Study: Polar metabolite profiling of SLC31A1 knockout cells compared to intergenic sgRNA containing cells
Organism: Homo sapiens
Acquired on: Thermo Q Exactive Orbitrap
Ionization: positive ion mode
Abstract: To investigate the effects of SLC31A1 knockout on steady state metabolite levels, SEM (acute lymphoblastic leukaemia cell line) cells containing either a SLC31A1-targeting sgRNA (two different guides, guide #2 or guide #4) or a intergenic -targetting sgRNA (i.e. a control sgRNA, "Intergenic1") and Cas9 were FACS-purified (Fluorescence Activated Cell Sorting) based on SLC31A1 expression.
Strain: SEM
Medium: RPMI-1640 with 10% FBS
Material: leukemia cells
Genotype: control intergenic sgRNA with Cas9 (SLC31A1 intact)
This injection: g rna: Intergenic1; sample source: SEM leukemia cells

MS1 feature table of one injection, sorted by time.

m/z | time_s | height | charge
171.076 | 162 | 3.0e5 | -
241.104 | 162 | 1.8e5 | -
223.096 | 162 | 1.1e5 | -
198.076 | 163 | 1.1e6 | 1
185.128 | 163 | 2.4e5 | -
319.149 | 163 | 1.9e5 | -
203.081 | 163 | 1.8e5 | -
140.034 | 163 | 1.8e5 | -
221.092 | 163 | 1.2e5 | -
234.185 | 163 | 1.1e5 | -
187.060 | 164 | 6.7e5 | -
100.076 | 164 | 5.9e5 | -
437.046 | 164 | 5.7e5 | 1
130.086 | 164 | 4.2e5 | -
568.991 | 164 | 3.6e5 | 1
206.139 | 164 | 2.3e5 | -
501.227 | 164 | 1.5e5 | -
120.081 | 165 | 1.5e5 | -
523.209 | 165 | 1.3e5 | -
167.118 | 165 | 1.1e5 | -
217.061 | 165 | 1.1e5 | -
297.994 | 165 | 1.0e5 | -
85.076 | 166 | 9.2e5 | -
298.096 | 166 | 6.0e5 | 1
178.050 | 166 | 2.4e5 | -
213.123 | 166 | 1.7e5 | -
211.144 | 166 | 1.2e5 | -
155.070 | 166 | 1.2e5 | -
459.029 | 166 | 1.1e5 | -
111.055 | 167 | 4.2e5 | -
223.060 | 167 | 1.6e5 | -
173.081 | 167 | 1.3e5 | -
366.074 | 167 | 1.3e5 | -
104.107 | 167 | 1.2e5 | -
211.108 | 167 | 1.1e5 | -
395.036 | 167 | 1.0e5 | -
166.097 | 170 | 6.9e5 | -
169.097 | 170 | 6.6e5 | -
96.044 | 170 | 2.8e5 | -
243.134 | 170 | 1.7e5 | -
